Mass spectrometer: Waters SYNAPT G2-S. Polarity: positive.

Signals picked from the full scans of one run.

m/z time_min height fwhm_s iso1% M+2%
1169.391 5.92 1.0e5 12 - -
1100.545 5.92 1.0e5 11 - -
1101.780 5.92 9.9e4 10 5 -
1100.662 5.92 9.8e4 10 - -
1100.603 5.92 9.5e4 11 - -
1100.722 5.92 9.2e4 11 100 -
1169.328 5.92 8.7e4 9 - -
1100.486 5.92 8.3e4 11 - -
1169.203 5.92 7.8e4 9 - -
1170.580 5.92 6.7e4 10 - -
984.857 5.92 6.7e4 10 - -
1100.780 5.92 6.6e4 9 - -
1169.515 5.92 6.0e4 8 122 -
985.805 5.92 6.0e4 9 - -
1100.368 5.92 5.9e4 10 - -
984.804 5.92 5.6e4 9 - -
984.908 5.92 5.3e4 9 - -
984.752 5.92 5.2e4 9 - -
1100.898 5.92 4.7e4 8 - -
1100.309 5.92 4.5e4 10 - -
1039.737 5.92 4.3e4 11 142 -
1101.958 5.92 4.2e4 8 - -
985.014 5.92 4.0e4 8 - -
936.514 5.92 3.7e4 9 - -
936.565 5.92 3.1e4 9 - -
1039.847 5.92 3.1e4 9 - -
935.663 5.92 3.0e4 9 82 -
1170.830 5.92 2.7e4 10 - -
935.514 5.92 2.5e4 9 - -
985.173 5.92 2.3e4 11 - -
935.463 5.92 2.2e4 9 - -
935.813 5.92 2.1e4 9 74 -
985.277 5.92 2.0e4 9 - -
985.225 5.92 2.0e4 6 - -
1040.905 5.92 1.9e4 9 - -
986.123 5.92 1.8e4 10 - -
891.967 5.92 1.3e4 8 - -
891.061 5.92 1.2e4 9 81 -
891.108 5.92 1.2e4 6 - -
891.204 5.92 1.0e4 6 - -
935.965 5.92 1.0e4 6 - -
891.013 5.92 9.1e3 6 - -
1040.683 5.95 6.7e4 9 - -
1040.850 5.95 3.9e4 12 - -
1102.072 5.95 2.6e4 10 - -
936.664 5.95 2.6e4 9 - -
936.767 5.95 1.6e4 10 - -
892.014 5.95 1.5e4 8 - -
891.252 5.95 1.4e4 6 - -
891.157 5.95 1.3e4 7 - -
936.866 5.95 1.2e4 6 - -
892.110 5.95 1.1e4 8 - -
1098.552 5.95 9.2e3 8 - -
1037.407 5.96 9.0e3 13 - -
1101.602 5.98 2.3e5 10 - -
1040.350 5.98 1.8e5 10 - -
1170.391 5.98 1.7e5 11 - -
1170.143 5.98 1.6e5 11 74 -
1170.205 5.98 1.5e5 10 14 -
1039.513 5.98 1.4e5 10 - -
1170.329 5.98 1.4e5 11 4 -
1101.839 5.98 1.3e5 9 - -
1101.901 5.98 1.2e5 8 - -
985.856 5.98 1.2e5 10 - -
1039.897 5.98 9.6e4 4 - -
985.913 5.98 8.3e4 10 - -
986.010 5.98 8.1e4 9 - -
1170.705 5.98 8.0e4 9 - -
1098.255 5.98 6.8e4 5 - -
985.122 5.98 6.8e4 10 - -
1166.702 5.98 6.8e4 5 - -
985.065 5.98 6.5e4 10 64 -
982.695 5.98 5.7e4 5 - -
1169.763 5.98 5.7e4 10 97 -
1038.294 5.98 5.1e4 5 - -
1100.192 5.98 4.9e4 3 - -
1037.853 5.98 4.3e4 7 - -
1100.085 5.98 4.3e4 6 - -
1168.319 5.98 4.1e4 13 - -
1111.850 5.98 3.7e4 5 - -
1040.957 5.98 3.4e4 13 - -
1170.954 5.98 3.3e4 9 - -
986.170 5.98 3.1e4 8 - -
1099.900 5.98 3.0e4 11 - -
1174.586 5.98 3.0e4 4 - -
1168.707 5.98 3.0e4 5 - -
1038.525 5.98 2.9e4 3 - -
1168.891 5.98 2.8e4 17 - -
1102.196 5.98 2.7e4 9 - -
1168.823 5.98 2.6e4 12 - -
1099.429 5.98 2.6e4 7 - -
1102.962 5.98 2.5e4 7 - -
1167.006 5.98 2.4e4 4 - -
1172.449 5.98 2.4e4 6 - -
1038.698 5.98 2.4e4 11 - -
1104.661 5.98 1.9e4 7 - -
1038.627 5.98 1.8e4 10 - -
1171.450 5.98 1.7e4 5 - -
1046.402 5.98 1.6e4 5 - -
1109.197 5.98 1.6e4 8 - -
986.225 5.98 1.5e4 8 - -
1171.076 5.98 1.5e4 12 - -
1168.078 5.98 1.5e4 9 - -
1107.662 5.98 1.5e4 10 - -
1171.020 6.00 1.6e4 10 - -
1101.665 6.02 1.6e5 15 - -
1169.264 6.02 1.4e5 12 - -
1039.350 6.02 1.3e5 13 - -
1170.515 6.02 1.3e5 10 - -
1100.838 6.02 1.0e5 13 - -
1101.080 6.02 7.3e4 5 - -
1098.123 6.02 7.3e4 4 - -
1169.012 6.02 6.8e4 12 - -
1102.137 6.02 6.5e4 5 - -
1169.644 6.02 5.9e4 14 - -
1170.892 6.02 5.7e4 8 37 -
1038.577 6.02 3.2e4 4 - -
1046.686 6.02 2.8e4 7 - -
1110.781 6.02 2.2e4 4 - -
1046.022 6.02 1.8e4 5 - -
1037.067 6.05 7.5e4 4 - -
1099.712 6.05 2.2e4 8 - -
1050.639 6.07 5.8e4 7 - -
1181.533 6.07 4.7e4 7 - -
995.271 6.07 4.5e4 7 - -
1112.551 6.07 4.3e4 4 - -
1169.828 6.07 4.2e4 5 - -
1050.576 6.07 4.0e4 7 - -
1173.076 6.07 2.0e4 8 - -
1046.630 6.07 1.8e4 10 - -
1099.305 6.07 1.6e4 6 - -
1098.430 6.07 1.5e4 16 - -
1112.670 6.07 1.4e4 9 - -
982.588 6.07 1.2e4 11 - -
1112.323 6.08 7.1e4 9 - -
1181.759 6.08 6.9e4 6 - -
1182.012 6.08 5.7e4 7 - -
1112.066 6.08 5.7e4 6 - -
1181.580 6.08 4.9e4 9 82 -
1039.064 6.08 3.8e4 6 73 -
995.490 6.08 2.9e4 7 - -
1097.913 6.08 2.8e4 8 - -
1121.431 6.08 2.1e4 6 - -
1050.799 6.08 1.9e4 7 - -
995.545 6.08 1.4e4 6 - -
1109.484 6.08 1.3e4 7 - -
1181.327 6.08 1.3e4 9 312 -
1050.459 6.10 3.3e4 7 - -
1112.610 6.10 2.2e4 10 - -
1112.498 6.12 3.9e4 8 - -
1050.186 6.12 3.3e4 6 - -
1170.514 6.12 3.0e4 3 - -
1112.441 6.12 3.0e4 4 - -
1101.717 6.12 2.9e4 10 - -
1050.353 6.12 2.4e4 3 - -
1182.209 6.12 2.2e4 8 - -
1097.425 6.12 1.6e4 3 - -
1050.863 6.12 1.3e4 4 - -
1101.779 6.12 1.2e4 4 - -
1112.353 6.14 6.5e4 11 - -
1112.206 6.14 6.1e4 6 - -
1112.136 6.14 6.1e4 8 - -
1101.434 6.14 3.4e4 4 - -
1181.836 6.14 3.4e4 5 - -
1101.062 6.14 2.4e4 8 - -
1166.135 6.14 2.2e4 5 - -
1101.953 6.14 1.6e4 4 - -
982.380 6.14 1.2e4 8 - -
995.174 6.14 8.8e3 7 - -
1181.895 6.15 7.9e4 4 - -
1181.711 6.15 5.4e4 9 - -
1181.471 6.15 5.3e4 5 - -
1181.959 6.15 2.2e4 11 - -
1112.262 6.19 1.8e4 8 - -
995.392 6.19 1.7e4 4 - -
995.436 6.19 1.5e4 7 - -
985.493 6.19 1.3e4 5 - -
982.224 6.19 1.2e4 5 - -
1112.083 6.19 1.2e4 8 - -
1166.387 6.22 3.5e4 6 - -
1169.392 6.22 3.1e4 6 - -
1050.856 6.22 2.3e4 7 - -
1036.683 6.23 3.0e4 9 - -
1050.575 6.23 2.5e4 6 - -
1040.291 6.23 1.8e4 6 - -
1036.454 6.23 1.6e4 4 - -
1097.724 6.23 1.6e4 6 - -
1039.564 6.23 1.1e4 6 - -
1039.400 6.23 1.1e4 9 - -
1039.786 6.23 8.8e3 8 - -
1050.632 6.25 2.3e4 7 - -
985.802 6.25 1.7e4 5 - -
1050.408 6.25 1.6e4 7 143 -
1169.319 6.25 1.4e4 5 - -
1166.013 6.25 1.3e4 6 - -
1036.566 6.25 1.1e4 10 109 -
1170.707 6.27 3.4e4 10 - -
1169.082 6.27 2.0e4 5 - -
1169.455 6.27 1.6e4 10 - -
1036.839 6.27 1.4e4 6 - -
